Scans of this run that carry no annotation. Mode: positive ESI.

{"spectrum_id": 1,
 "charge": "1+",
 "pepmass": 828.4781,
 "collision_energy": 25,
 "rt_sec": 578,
 "mz": [86.0972, 146.9822, 167.9809, 184.0739, 439.2232, 504.2463, 645.4902, 760.4901, 769.4794],
 "intensity": [2, 4, 3, 2, 4, 4, 10, 100, 5]}

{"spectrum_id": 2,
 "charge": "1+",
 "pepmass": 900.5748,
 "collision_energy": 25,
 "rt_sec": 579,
 "mz": [86.0974, 146.9825, 575.1383, 627.5427, 649.5195, 760.4819, 773.5111, 786.4979, 832.4046, 832.5861],
 "intensity": [14, 37, 4, 14, 81, 5, 52, 9, 4, 100]}

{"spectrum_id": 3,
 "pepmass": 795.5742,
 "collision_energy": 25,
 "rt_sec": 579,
 "mz": [86.0975, 95.0865, 146.9824, 184.0747, 590.5236, 611.5007, 612.5081, 735.5048, 736.4990, 795.5738],
 "intensity": [23, 4, 81, 9, 27, 15, 100, 5, 56, 82]}

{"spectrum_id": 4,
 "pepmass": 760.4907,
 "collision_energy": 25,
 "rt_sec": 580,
 "mz": [86.0975, 125.0009, 167.9804, 184.0743, 185.0777, 185.9909, 186.0785, 439.2244, 504.2531, 760.4845],
 "intensity": [5, 3, 6, 100, 23, 3, 9, 5, 5, 73]}

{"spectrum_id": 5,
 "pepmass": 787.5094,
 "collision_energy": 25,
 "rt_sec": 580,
 "mz": [86.0974, 167.9805, 184.0742, 185.0777, 186.0788, 439.2234, 504.2475, 505.2520, 744.4673, 787.5076],
 "intensity": [3, 7, 42, 12, 7, 5, 4, 4, 3, 100]}

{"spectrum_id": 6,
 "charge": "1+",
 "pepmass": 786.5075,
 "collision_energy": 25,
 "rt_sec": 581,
 "mz": [86.0974, 167.9805, 184.0742, 185.0778, 186.0785, 327.2285, 439.2241, 504.2485, 743.4637, 786.5036],
 "intensity": [4, 7, 76, 15, 5, 3, 6, 7, 3, 100]}

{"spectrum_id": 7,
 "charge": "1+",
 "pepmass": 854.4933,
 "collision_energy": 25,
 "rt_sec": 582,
 "mz": [167.9805, 439.2230, 504.2476, 552.5110, 579.5397, 580.5417, 641.5121, 786.5051],
 "intensity": [2, 4, 4, 3, 2, 4, 2, 100]}

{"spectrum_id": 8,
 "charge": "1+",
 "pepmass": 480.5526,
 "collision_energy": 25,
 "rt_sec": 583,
 "mz": [120.1334, 120.1431, 339.2921, 480.5524],
 "intensity": [1, 1, 1, 100]}

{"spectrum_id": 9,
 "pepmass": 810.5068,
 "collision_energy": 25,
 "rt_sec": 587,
 "mz": [86.0974, 125.0004, 184.0742],
 "intensity": [4, 2, 100]}

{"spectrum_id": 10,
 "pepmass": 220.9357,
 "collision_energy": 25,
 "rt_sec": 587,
 "mz": [90.9776, 95.0866, 161.0969, 165.1735, 175.1117, 179.1085, 203.1078],
 "intensity": [100, 2, 4, 2, 2, 3, 3]}

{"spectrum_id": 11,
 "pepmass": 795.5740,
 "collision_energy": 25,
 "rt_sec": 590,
 "mz": [86.0974, 125.0005, 146.9825, 184.0742, 185.0777, 590.5247, 611.5069, 612.5075, 736.4996, 795.5839],
 "intensity": [8, 3, 12, 100, 12, 4, 3, 16, 10, 15]}

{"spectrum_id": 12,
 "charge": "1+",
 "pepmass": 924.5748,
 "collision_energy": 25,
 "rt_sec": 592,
 "mz": [86.0974, 146.9825, 513.2401, 550.3304, 651.5389, 673.5198, 797.5121, 856.5859],
 "intensity": [14, 20, 2, 2, 11, 100, 61, 83]}

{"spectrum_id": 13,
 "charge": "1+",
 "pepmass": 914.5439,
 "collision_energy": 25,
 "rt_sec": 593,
 "mz": [86.0973, 146.9826, 283.0202, 506.3647, 651.5360, 673.5197, 674.5186, 794.5665, 797.5126, 856.5862],
 "intensity": [15, 25, 5, 3, 9, 100, 4, 4, 60, 98]}

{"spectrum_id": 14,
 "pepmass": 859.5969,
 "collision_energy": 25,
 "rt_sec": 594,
 "mz": [86.0973, 146.9824, 653.5427, 654.5511, 674.5228, 675.5263, 676.5300, 799.5192, 800.5218, 859.5961],
 "intensity": [16, 38, 6, 12, 24, 50, 100, 18, 62, 59]}

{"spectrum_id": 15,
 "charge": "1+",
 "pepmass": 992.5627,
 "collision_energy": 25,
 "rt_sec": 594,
 "mz": [86.0974, 146.9825, 314.0360, 513.2420, 651.5366, 673.5199, 674.5221, 797.5121, 856.5865, 857.5845],
 "intensity": [20, 24, 5, 3, 11, 100, 5, 71, 97, 3]}

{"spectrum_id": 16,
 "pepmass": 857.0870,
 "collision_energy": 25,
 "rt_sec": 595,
 "mz": [86.0973, 146.9823, 513.2394, 651.5379, 673.5189, 797.5115],
 "intensity": [16, 27, 3, 11, 100, 47]}

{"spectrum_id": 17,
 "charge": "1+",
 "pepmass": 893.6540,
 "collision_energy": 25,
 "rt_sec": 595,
 "mz": [86.0972, 184.0742, 834.6061, 835.6035],
 "intensity": [4, 100, 19, 4]}

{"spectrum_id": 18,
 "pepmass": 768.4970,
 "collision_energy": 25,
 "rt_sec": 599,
 "mz": [81.0709, 93.0707, 95.0864, 107.0863, 121.1021, 167.9805, 184.0740, 265.2538, 627.5376, 768.4937],
 "intensity": [5, 4, 6, 3, 4, 5, 5, 4, 100, 47]}

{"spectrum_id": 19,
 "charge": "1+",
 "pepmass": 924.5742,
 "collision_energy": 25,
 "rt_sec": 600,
 "mz": [86.0978, 146.9822, 355.0706, 651.5330, 673.5210, 794.4968, 797.5134, 798.5056, 812.5082, 856.5862],
 "intensity": [15, 18, 4, 12, 100, 7, 59, 16, 5, 82]}

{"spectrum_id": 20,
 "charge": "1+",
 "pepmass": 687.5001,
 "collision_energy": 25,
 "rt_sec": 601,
 "mz": [171.8670, 337.2754, 351.2306, 359.0297, 359.2539, 360.0318, 361.0298, 362.0324, 407.2590, 687.4995],
 "intensity": [1, 5, 7, 1, 2, 1, 1, 1, 2, 100]}

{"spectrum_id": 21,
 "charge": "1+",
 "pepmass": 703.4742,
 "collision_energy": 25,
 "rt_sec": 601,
 "mz": [90.0468, 165.8529, 173.8470, 184.0740, 356.0715, 636.9626, 703.4687],
 "intensity": [15, 14, 14, 100, 16, 17, 26]}

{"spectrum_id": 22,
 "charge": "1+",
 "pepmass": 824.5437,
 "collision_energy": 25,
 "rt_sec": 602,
 "mz": [84.0590, 86.0974, 146.9824, 184.0739, 478.3302, 551.5058, 573.4875, 697.4813, 756.5544],
 "intensity": [3, 12, 44, 4, 4, 23, 43, 48, 100]}

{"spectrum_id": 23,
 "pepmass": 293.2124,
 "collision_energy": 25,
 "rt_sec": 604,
 "mz": [90.9774, 95.0863, 123.0813, 135.0807, 149.0969, 156.9492, 247.2067, 257.1921, 275.2019, 293.2104],
 "intensity": [12, 11, 10, 11, 11, 10, 11, 11, 61, 100]}

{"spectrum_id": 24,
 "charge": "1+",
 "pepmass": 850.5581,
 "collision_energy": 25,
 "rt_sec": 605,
 "mz": [86.0972, 86.9495, 146.9822, 478.3313, 551.5035, 577.5209, 599.5026, 723.4954, 756.5499, 782.5688],
 "intensity": [13, 3, 42, 5, 3, 24, 52, 47, 3, 100]}

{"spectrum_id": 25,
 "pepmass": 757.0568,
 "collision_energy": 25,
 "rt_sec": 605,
 "mz": [84.0591, 86.0973, 95.0863, 146.9822, 239.2375, 441.2393, 478.3311, 551.5050, 573.4866, 697.4800],
 "intensity": [2, 24, 3, 100, 3, 6, 2, 40, 70, 59]}

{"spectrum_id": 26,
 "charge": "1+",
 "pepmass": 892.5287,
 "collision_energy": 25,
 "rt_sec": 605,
 "mz": [84.0593, 86.0973, 146.9824, 314.0371, 478.3313, 551.5066, 573.4863, 697.4816, 756.5544, 782.5735],
 "intensity": [3, 12, 47, 3, 3, 17, 36, 44, 100, 3]}

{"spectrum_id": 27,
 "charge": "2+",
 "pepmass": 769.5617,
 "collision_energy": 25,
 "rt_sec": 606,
 "mz": [86.0973, 146.9824, 184.0745, 573.4863, 599.5040, 628.5409, 697.4809, 723.4977, 756.5532, 782.5699],
 "intensity": [25, 94, 28, 45, 55, 56, 53, 53, 100, 97]}

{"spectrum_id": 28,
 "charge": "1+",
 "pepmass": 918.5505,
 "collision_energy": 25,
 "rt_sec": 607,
 "mz": [86.0973, 86.9493, 146.9825, 314.0366, 340.0354, 577.5217, 599.5037, 723.4965, 782.4052, 782.5702],
 "intensity": [13, 4, 45, 4, 4, 19, 47, 42, 3, 100]}

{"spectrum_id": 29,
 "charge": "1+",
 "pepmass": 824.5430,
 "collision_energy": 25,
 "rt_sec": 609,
 "mz": [86.0974, 146.9825, 184.0742, 478.3306, 504.3453, 551.5068, 573.4871, 697.4814, 756.5553, 765.4927],
 "intensity": [18, 46, 54, 5, 6, 31, 36, 48, 100, 4]}

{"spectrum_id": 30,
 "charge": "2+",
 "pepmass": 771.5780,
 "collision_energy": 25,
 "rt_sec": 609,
 "mz": [86.0973, 146.9826, 184.0742, 478.3313, 504.3478, 577.5198, 599.5043, 723.4959, 760.5886, 782.5690],
 "intensity": [12, 17, 100, 14, 30, 10, 23, 22, 18, 44]}

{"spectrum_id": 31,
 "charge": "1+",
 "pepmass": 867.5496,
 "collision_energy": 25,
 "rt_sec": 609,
 "mz": [86.0975, 146.9826, 162.9563, 577.5226, 599.5036, 723.4970, 740.4727, 782.5706, 783.5745, 799.5505],
 "intensity": [14, 31, 6, 15, 44, 41, 11, 100, 8, 13]}

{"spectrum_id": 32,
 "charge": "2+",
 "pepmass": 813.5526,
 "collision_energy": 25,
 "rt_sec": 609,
 "mz": [146.9823, 184.0743, 185.0782, 478.3309, 577.5240, 599.5037, 723.4988, 782.5712, 798.5368, 844.5406],
 "intensity": [34, 99, 29, 25, 32, 47, 44, 74, 29, 100]}

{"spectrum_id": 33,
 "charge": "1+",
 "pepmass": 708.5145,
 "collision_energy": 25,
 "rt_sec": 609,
 "mz": [116.1534, 119.9741, 168.0213, 184.0738, 439.2052, 495.2675, 551.3316, 596.1470, 607.3948, 663.4559],
 "intensity": [5, 4, 5, 5, 6, 70, 94, 5, 100, 79]}

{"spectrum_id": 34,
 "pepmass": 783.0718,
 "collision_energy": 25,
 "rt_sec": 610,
 "mz": [86.0974, 86.9496, 95.0865, 146.9824, 184.0742, 467.2553, 577.5213, 599.5033, 600.5066, 723.4962],
 "intensity": [27, 2, 3, 100, 4, 5, 37, 89, 3, 62]}

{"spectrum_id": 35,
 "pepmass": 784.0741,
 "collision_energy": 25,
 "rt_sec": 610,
 "mz": [86.0974, 146.9824, 147.9857, 184.0742, 577.5216, 578.5247, 599.5039, 600.5065, 723.4971, 724.4996],
 "intensity": [25, 100, 5, 4, 6, 35, 15, 85, 7, 61]}

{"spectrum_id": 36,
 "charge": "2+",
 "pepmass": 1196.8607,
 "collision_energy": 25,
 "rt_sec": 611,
 "mz": [86.0974, 146.9824, 504.3469, 577.5217, 599.5037, 723.4968, 724.5004, 782.5699, 783.5732, 1542.1533],
 "intensity": [12, 27, 9, 11, 35, 41, 8, 100, 22, 8]}

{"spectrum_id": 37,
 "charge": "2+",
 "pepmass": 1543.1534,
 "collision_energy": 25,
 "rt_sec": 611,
 "mz": [86.0974, 146.9824, 577.5214, 599.5032, 600.5070, 723.4962, 724.4999, 782.5695, 783.5730, 1543.1484],
 "intensity": [12, 23, 9, 35, 7, 40, 9, 100, 24, 7]}

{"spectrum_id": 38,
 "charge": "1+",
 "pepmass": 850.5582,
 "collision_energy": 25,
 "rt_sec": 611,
 "mz": [86.0974, 86.9491, 146.9825, 467.2565, 504.3473, 577.5215, 599.5037, 723.4966, 782.5701],
 "intensity": [13, 3, 44, 2, 3, 21, 57, 52, 100]}

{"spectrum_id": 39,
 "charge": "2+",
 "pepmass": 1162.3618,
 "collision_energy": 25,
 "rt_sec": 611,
 "mz": [86.0974, 146.9824, 577.5214, 599.5035, 600.5070, 723.4966, 724.5000, 782.5698, 783.5739, 1542.1521],
 "intensity": [10, 28, 12, 41, 7, 43, 8, 100, 21, 5]}

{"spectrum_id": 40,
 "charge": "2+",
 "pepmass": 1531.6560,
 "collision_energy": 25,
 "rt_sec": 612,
 "mz": [86.0974, 184.0742, 198.0900, 478.3311, 504.3469, 577.5217, 782.5666, 1151.3687, 1151.8552, 1531.6372],
 "intensity": [38, 71, 59, 37, 100, 20, 54, 57, 44, 57]}

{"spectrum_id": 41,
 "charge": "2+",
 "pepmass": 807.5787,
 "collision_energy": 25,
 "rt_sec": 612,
 "mz": [86.0974, 146.9825, 184.0743, 577.5215, 599.5038, 649.5196, 723.4966, 773.5118, 782.5700, 832.5864],
 "intensity": [30, 63, 48, 20, 57, 95, 53, 58, 100, 88]}

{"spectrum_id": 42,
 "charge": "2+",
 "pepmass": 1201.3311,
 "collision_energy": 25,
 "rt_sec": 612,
 "mz": [86.0974, 146.9825, 184.0743, 504.3481, 577.5214, 599.5037, 723.4975, 782.5711, 783.5737, 1620.0868],
 "intensity": [29, 50, 57, 28, 22, 45, 47, 100, 26, 17]}

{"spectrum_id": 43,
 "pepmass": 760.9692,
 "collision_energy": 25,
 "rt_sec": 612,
 "mz": [86.0974, 125.0005, 184.0742],
 "intensity": [4, 2, 100]}

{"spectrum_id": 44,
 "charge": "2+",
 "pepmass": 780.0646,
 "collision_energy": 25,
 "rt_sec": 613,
 "mz": [86.0973, 478.3313, 504.3472, 577.5230, 651.4390, 651.9438, 780.0627, 798.5341, 1054.7819, 1080.7933],
 "intensity": [21, 81, 100, 35, 22, 19, 45, 32, 19, 21]}

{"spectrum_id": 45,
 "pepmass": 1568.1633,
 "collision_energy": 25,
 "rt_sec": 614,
 "mz": [86.0974, 146.9825, 184.0742, 599.5040, 649.5200, 723.4969, 773.5123, 782.5702, 783.5738, 832.5858],
 "intensity": [28, 63, 22, 56, 26, 49, 16, 100, 29, 28]}

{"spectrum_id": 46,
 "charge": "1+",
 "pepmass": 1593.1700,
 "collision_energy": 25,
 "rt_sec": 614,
 "mz": [86.0973, 146.9824, 599.5032, 649.5191, 723.4967, 773.5121, 782.5699, 783.5734, 832.5857, 833.5889],
 "intensity": [38, 67, 53, 88, 44, 52, 100, 26, 94, 27]}

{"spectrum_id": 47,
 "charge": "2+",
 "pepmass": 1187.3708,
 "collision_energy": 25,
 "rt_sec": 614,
 "mz": [86.0974, 146.9824, 577.5220, 599.5040, 649.5195, 723.4970, 773.5112, 782.5702, 783.5737, 832.5856],
 "intensity": [17, 39, 13, 41, 33, 45, 23, 100, 22, 46]}

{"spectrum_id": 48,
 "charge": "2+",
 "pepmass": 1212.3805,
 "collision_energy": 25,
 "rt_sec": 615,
 "mz": [86.0974, 146.9824, 599.5043, 649.5198, 650.5236, 723.4968, 773.5125, 782.5703, 832.5862, 833.5895],
 "intensity": [20, 33, 24, 72, 15, 25, 51, 56, 100, 23]}

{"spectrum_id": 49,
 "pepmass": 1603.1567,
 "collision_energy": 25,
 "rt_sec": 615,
 "mz": [86.0974, 184.0741, 185.0775, 810.6036, 811.6061],
 "intensity": [4, 100, 2, 21, 5]}

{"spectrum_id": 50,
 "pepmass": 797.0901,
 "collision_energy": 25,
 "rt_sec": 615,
 "mz": [86.0974, 146.9825, 184.0742, 504.3473, 526.3314, 599.5032, 649.5186, 653.5430, 655.5513, 782.5706],
 "intensity": [16, 18, 100, 9, 7, 8, 9, 6, 14, 9]}

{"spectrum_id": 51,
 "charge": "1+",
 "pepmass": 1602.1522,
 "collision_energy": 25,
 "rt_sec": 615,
 "mz": [86.0974, 146.9824, 184.0742, 625.5188, 626.5221, 749.5117, 782.5682, 808.5861, 809.5872, 810.6044],
 "intensity": [6, 8, 100, 3, 3, 3, 3, 6, 6, 29]}

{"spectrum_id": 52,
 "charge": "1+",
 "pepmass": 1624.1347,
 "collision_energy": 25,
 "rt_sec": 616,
 "mz": [86.0974, 146.9825, 184.0742, 185.0779, 649.5197, 650.5239, 773.5129, 774.5143, 832.5863, 833.5895],
 "intensity": [19, 29, 52, 8, 88, 19, 53, 11, 100, 23]}

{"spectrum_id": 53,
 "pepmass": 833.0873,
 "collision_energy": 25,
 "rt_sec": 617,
 "mz": [86.0974, 146.9825, 341.3062, 489.2399, 627.5381, 649.5191, 773.5123],
 "intensity": [15, 30, 6, 3, 9, 100, 46]}

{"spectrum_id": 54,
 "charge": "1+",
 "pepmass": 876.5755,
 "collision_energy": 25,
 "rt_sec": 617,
 "mz": [86.0974, 146.9825, 367.1971, 504.3431, 577.5202, 603.5384, 625.5197, 649.5206, 749.5128, 808.5859],
 "intensity": [15, 39, 2, 5, 5, 21, 60, 3, 49, 100]}

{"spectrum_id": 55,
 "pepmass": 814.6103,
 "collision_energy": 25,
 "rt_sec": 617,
 "mz": [120.9669, 164.0091, 184.0743, 185.0778, 186.0787, 629.5522, 651.5380, 673.5200, 691.5300, 771.4974],
 "intensity": [18, 33, 40, 17, 15, 4, 18, 100, 5, 36]}

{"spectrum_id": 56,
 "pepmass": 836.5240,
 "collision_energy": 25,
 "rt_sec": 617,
 "mz": [86.0974, 125.0006, 184.0742, 836.5161],
 "intensity": [5, 3, 100, 7]}

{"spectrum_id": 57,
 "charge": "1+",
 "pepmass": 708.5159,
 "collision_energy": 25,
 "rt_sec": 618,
 "mz": [344.3229, 350.2024, 363.2920, 372.9266, 439.2038, 495.2679, 551.3309, 607.3936, 663.4574],
 "intensity": [2, 2, 3, 2, 7, 66, 92, 100, 71]}

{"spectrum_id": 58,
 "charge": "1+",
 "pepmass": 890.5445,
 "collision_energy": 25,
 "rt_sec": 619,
 "mz": [86.0974, 146.9824, 184.0741, 341.3093, 504.3477, 627.5348, 649.5201, 773.5134, 822.5423, 832.5864],
 "intensity": [18, 28, 6, 4, 3, 11, 88, 54, 3, 100]}

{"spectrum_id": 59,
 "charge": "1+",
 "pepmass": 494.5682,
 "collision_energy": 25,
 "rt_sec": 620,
 "mz": [494.3980, 494.4316, 494.5676, 494.7032, 494.7376],
 "intensity": [1, 1, 100, 1, 1]}

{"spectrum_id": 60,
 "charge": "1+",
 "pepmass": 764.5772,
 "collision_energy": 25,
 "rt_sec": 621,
 "mz": [102.1286, 184.0741, 185.0777, 186.0788, 579.5395, 623.5091],
 "intensity": [100, 6, 3, 3, 2, 8]}

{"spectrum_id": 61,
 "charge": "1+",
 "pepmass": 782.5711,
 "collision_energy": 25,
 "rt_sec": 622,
 "mz": [86.0973, 86.9497, 95.0863, 146.9824, 184.0741, 467.2527, 577.5214, 599.5035, 723.4962, 782.5686],
 "intensity": [30, 3, 2, 93, 82, 5, 38, 100, 70, 82]}

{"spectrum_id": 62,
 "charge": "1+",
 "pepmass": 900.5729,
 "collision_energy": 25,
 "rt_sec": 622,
 "mz": [86.0972, 146.9824, 226.9480, 341.3053, 601.5174, 627.5344, 649.5193, 773.3655, 773.5122, 832.5863],
 "intensity": [16, 24, 6, 6, 4, 7, 100, 4, 55, 100]}

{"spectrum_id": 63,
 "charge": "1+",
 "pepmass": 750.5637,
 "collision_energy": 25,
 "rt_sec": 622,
 "mz": [79.0552, 88.1130, 93.0706, 119.0865, 146.9826, 184.0744, 359.2591, 364.2625, 387.2907, 626.5248],
 "intensity": [2, 100, 2, 2, 2, 4, 2, 10, 32, 3]}

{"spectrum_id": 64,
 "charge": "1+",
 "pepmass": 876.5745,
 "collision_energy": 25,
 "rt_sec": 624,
 "mz": [86.0974, 146.9824, 465.2398, 603.5378, 625.5194, 749.5123, 808.5854],
 "intensity": [12, 37, 3, 16, 63, 50, 100]}

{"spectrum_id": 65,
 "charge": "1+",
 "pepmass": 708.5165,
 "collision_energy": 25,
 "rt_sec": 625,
 "mz": [439.2050, 495.2677, 551.3305, 607.3937, 663.4567],
 "intensity": [7, 80, 99, 100, 75]}

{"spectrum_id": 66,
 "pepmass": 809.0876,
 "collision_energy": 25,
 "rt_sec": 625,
 "mz": [81.0709, 86.0974, 95.0865, 146.9824, 465.2397, 603.5375, 625.5192, 626.5224, 749.5122],
 "intensity": [2, 23, 2, 79, 5, 30, 100, 3, 62]}

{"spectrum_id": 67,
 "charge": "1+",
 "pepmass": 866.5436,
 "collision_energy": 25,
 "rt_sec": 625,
 "mz": [86.0974, 146.9825, 502.3300, 603.5376, 625.5200, 626.5234, 749.5126, 808.5859, 809.5876, 866.5466],
 "intensity": [14, 36, 4, 17, 62, 4, 46, 100, 5, 4]}

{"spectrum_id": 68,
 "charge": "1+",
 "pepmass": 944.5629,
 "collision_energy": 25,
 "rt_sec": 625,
 "mz": [86.0974, 146.9824, 314.0364, 465.2375, 603.5378, 625.5200, 749.5128, 808.5859],
 "intensity": [12, 33, 5, 2, 15, 57, 45, 100]}

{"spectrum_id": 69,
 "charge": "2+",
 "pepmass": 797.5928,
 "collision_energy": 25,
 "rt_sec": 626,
 "mz": [86.0973, 146.9824, 184.0742, 502.3314, 506.3634, 625.5181, 628.5385, 749.5134, 786.6033, 808.5848],
 "intensity": [10, 12, 100, 29, 10, 22, 11, 22, 21, 38]}

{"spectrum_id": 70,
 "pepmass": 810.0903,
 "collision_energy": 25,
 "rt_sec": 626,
 "mz": [86.0974, 146.9824, 147.9857, 465.2396, 603.5375, 604.5409, 625.5198, 626.5226, 749.5131, 750.5153],
 "intensity": [24, 86, 5, 3, 5, 28, 17, 100, 7, 63]}

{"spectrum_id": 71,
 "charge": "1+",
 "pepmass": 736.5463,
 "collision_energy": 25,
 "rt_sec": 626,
 "mz": [168.0385, 184.0742, 185.0773, 432.9022, 437.3601, 463.3760, 495.2661, 551.3274, 607.3936, 663.4545],
 "intensity": [11, 100, 31, 9, 11, 9, 27, 41, 51, 34]}

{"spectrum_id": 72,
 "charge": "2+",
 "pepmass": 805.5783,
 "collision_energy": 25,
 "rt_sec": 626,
 "mz": [86.0974, 502.3319, 506.3630, 603.5376, 663.4413, 805.5767, 824.5511, 948.5397, 1104.7932, 1108.8246],
 "intensity": [19, 100, 85, 37, 40, 94, 36, 15, 20, 30]}

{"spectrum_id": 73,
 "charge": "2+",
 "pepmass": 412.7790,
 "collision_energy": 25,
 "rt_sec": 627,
 "mz": [86.0973, 229.6105, 319.1958, 337.2061, 341.2380, 360.2202, 379.2528, 447.2874, 502.3306, 506.3624],
 "intensity": [8, 3, 52, 51, 3, 8, 5, 7, 4, 100]}

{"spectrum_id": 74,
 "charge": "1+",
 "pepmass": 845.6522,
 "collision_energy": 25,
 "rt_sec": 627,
 "mz": [86.0975, 184.0742, 185.0775, 786.6039, 787.6079],
 "intensity": [4, 100, 3, 17, 3]}

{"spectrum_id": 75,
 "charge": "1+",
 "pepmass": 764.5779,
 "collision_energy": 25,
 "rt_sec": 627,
 "mz": [102.1286],
 "intensity": [100]}

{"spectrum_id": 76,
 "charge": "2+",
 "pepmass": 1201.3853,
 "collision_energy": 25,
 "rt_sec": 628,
 "mz": [86.0974, 146.9824, 603.5379, 625.5195, 626.5234, 749.5123, 750.5151, 808.5854, 809.5889, 1594.1837],
 "intensity": [12, 25, 10, 47, 8, 45, 9, 100, 21, 6]}

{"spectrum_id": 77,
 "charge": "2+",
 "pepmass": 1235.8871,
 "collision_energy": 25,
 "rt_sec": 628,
 "mz": [86.0973, 146.9823, 502.3309, 603.5366, 625.5190, 626.5222, 749.5120, 750.5153, 808.5850, 809.5880],
 "intensity": [12, 24, 7, 8, 41, 9, 41, 9, 100, 24]}

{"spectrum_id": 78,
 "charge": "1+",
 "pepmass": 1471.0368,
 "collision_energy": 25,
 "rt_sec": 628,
 "mz": [86.0973, 146.9822, 603.5386, 604.5387, 625.5193, 626.5220, 749.5125, 750.5153, 808.5853, 809.5879],
 "intensity": [24, 56, 18, 5, 70, 27, 56, 21, 100, 49]}

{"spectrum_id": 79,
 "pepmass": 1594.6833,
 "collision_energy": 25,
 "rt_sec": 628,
 "mz": [86.0973, 89.8401, 146.9823, 198.0897, 603.5371, 625.5186, 749.5116, 800.6204, 808.5845, 809.5873],
 "intensity": [15, 3, 32, 5, 13, 59, 47, 3, 100, 3]}

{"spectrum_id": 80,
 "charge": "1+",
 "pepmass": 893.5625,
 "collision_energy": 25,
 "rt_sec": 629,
 "mz": [86.0973, 146.9823, 162.9564, 603.5377, 625.5193, 749.5127, 766.4898, 808.5850, 809.5868, 825.5645],
 "intensity": [15, 37, 6, 15, 59, 46, 8, 100, 5, 11]}

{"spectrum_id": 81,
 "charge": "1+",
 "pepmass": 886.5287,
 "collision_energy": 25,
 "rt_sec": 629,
 "mz": [86.0974, 146.9825, 283.9993, 502.3313, 506.3619, 602.2580, 625.5199, 808.5792, 840.5233, 886.5297],
 "intensity": [25, 11, 27, 100, 38, 21, 11, 13, 51, 30]}

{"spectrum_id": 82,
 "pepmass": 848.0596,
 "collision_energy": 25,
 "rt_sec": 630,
 "mz": [86.0973, 146.9823, 184.0742, 283.9998, 502.3314, 506.3614, 625.5195, 749.5070, 808.5833, 840.5240],
 "intensity": [30, 54, 100, 22, 71, 31, 48, 33, 41, 31]}

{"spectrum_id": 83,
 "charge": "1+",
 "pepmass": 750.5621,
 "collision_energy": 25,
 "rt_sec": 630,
 "mz": [88.1130, 184.0742],
 "intensity": [100, 2]}

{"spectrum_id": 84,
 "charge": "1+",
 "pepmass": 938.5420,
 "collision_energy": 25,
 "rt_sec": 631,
 "mz": [146.9825, 502.3290, 603.5388, 625.5206, 749.5135, 808.5850, 812.5157, 824.5505, 870.5604, 938.5483],
 "intensity": [33, 35, 28, 51, 33, 73, 43, 35, 100, 37]}

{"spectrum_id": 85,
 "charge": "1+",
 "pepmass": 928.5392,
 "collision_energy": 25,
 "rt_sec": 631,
 "mz": [86.0974, 146.9828, 325.0028, 603.5313, 625.5203, 749.5132, 808.5856, 812.5126, 824.5542, 870.5573],
 "intensity": [16, 36, 7, 20, 60, 47, 100, 7, 7, 11]}

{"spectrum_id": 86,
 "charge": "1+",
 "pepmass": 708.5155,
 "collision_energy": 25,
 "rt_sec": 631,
 "mz": [439.2051, 495.2679, 551.3306, 551.4119, 607.3937, 663.4569],
 "intensity": [9, 80, 100, 2, 98, 73]}

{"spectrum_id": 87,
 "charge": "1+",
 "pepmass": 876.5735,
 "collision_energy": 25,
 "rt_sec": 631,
 "mz": [86.0974, 146.9824, 465.2383, 502.3306, 577.5252, 603.5372, 625.5198, 749.5126, 808.5860],
 "intensity": [10, 34, 3, 2, 3, 19, 62, 49, 100]}

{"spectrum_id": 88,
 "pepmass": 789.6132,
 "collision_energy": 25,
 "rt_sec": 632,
 "mz": [86.0974, 125.0007, 184.0742, 185.0777, 186.0787, 187.0819, 789.6245],
 "intensity": [5, 3, 100, 35, 26, 3, 10]}

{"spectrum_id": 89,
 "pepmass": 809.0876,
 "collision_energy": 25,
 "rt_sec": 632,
 "mz": [81.0709, 86.0974, 95.0865, 146.9824, 184.0744, 465.2397, 603.5373, 625.5191, 749.5121],
 "intensity": [2, 22, 2, 75, 3, 5, 29, 100, 62]}

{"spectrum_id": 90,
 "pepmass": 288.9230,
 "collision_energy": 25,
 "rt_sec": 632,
 "mz": [90.9775, 106.0868, 220.9355],
 "intensity": [100, 4, 49]}

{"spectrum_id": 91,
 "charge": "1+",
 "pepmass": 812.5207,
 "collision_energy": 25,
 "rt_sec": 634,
 "mz": [86.0974, 167.9805, 184.0742, 185.9910, 349.2131, 463.2244, 508.2790, 528.2486, 769.4777, 812.5185],
 "intensity": [3, 6, 64, 3, 3, 6, 3, 7, 3, 100]}

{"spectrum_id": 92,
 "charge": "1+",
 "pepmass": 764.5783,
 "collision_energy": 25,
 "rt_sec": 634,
 "mz": [102.1286, 623.5058],
 "intensity": [100, 3]}

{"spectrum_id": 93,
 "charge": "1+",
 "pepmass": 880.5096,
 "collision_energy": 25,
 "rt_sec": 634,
 "mz": [167.9801, 463.2236, 528.2491, 667.5275, 812.5207],
 "intensity": [3, 4, 4, 2, 100]}

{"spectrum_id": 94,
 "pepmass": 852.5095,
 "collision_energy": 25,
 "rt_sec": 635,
 "mz": [343.1961, 361.2058, 477.2288, 479.1893, 551.5025, 552.5097, 578.5232, 579.5397, 763.4611, 806.5025],
 "intensity": [72, 8, 21, 13, 10, 7, 16, 19, 100, 32]}

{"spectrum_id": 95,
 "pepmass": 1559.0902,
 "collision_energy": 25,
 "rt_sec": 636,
 "mz": [120.9669, 164.0090, 341.3062, 627.5381, 649.5191, 650.5230, 747.4965, 748.5003, 790.5386, 791.5423],
 "intensity": [14, 39, 6, 12, 81, 20, 34, 9, 100, 30]}

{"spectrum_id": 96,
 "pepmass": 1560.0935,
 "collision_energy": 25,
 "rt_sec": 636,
 "mz": [120.9669, 164.0091, 627.5386, 649.5195, 650.5233, 747.4965, 748.4999, 790.5391, 791.5424, 792.5453],
 "intensity": [22, 61, 13, 76, 72, 33, 32, 93, 100, 13]}

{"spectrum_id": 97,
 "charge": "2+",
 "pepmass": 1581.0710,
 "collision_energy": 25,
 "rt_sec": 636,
 "mz": [90.2773, 184.0743, 649.5203, 790.5393, 812.5203, 813.5240],
 "intensity": [3, 2, 3, 5, 100, 26]}

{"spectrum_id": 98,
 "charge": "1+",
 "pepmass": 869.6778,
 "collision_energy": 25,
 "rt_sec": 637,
 "mz": [102.1287, 184.0737, 217.0262, 229.2778, 341.3055, 343.1930, 359.1677, 360.1728, 627.5374, 809.5865],
 "intensity": [100, 4, 3, 4, 22, 4, 15, 10, 82, 4]}

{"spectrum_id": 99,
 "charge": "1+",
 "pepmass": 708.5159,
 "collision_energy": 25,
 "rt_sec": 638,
 "mz": [439.2029, 495.2678, 551.3306, 607.3942, 640.5015, 663.4567],
 "intensity": [8, 76, 100, 99, 3, 82]}

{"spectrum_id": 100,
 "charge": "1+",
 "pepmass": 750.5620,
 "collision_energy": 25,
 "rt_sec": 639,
 "mz": [88.1130, 184.0741, 185.0775],
 "intensity": [100, 20, 5]}

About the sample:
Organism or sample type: Mus musculus
MS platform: Thermo Q Exactive Plus Orbitrap
Material: liver
Time: 16 weeks
Method: positive mode, reversed phase C18
Treatment: normal diet
Genotype: wild type
Project: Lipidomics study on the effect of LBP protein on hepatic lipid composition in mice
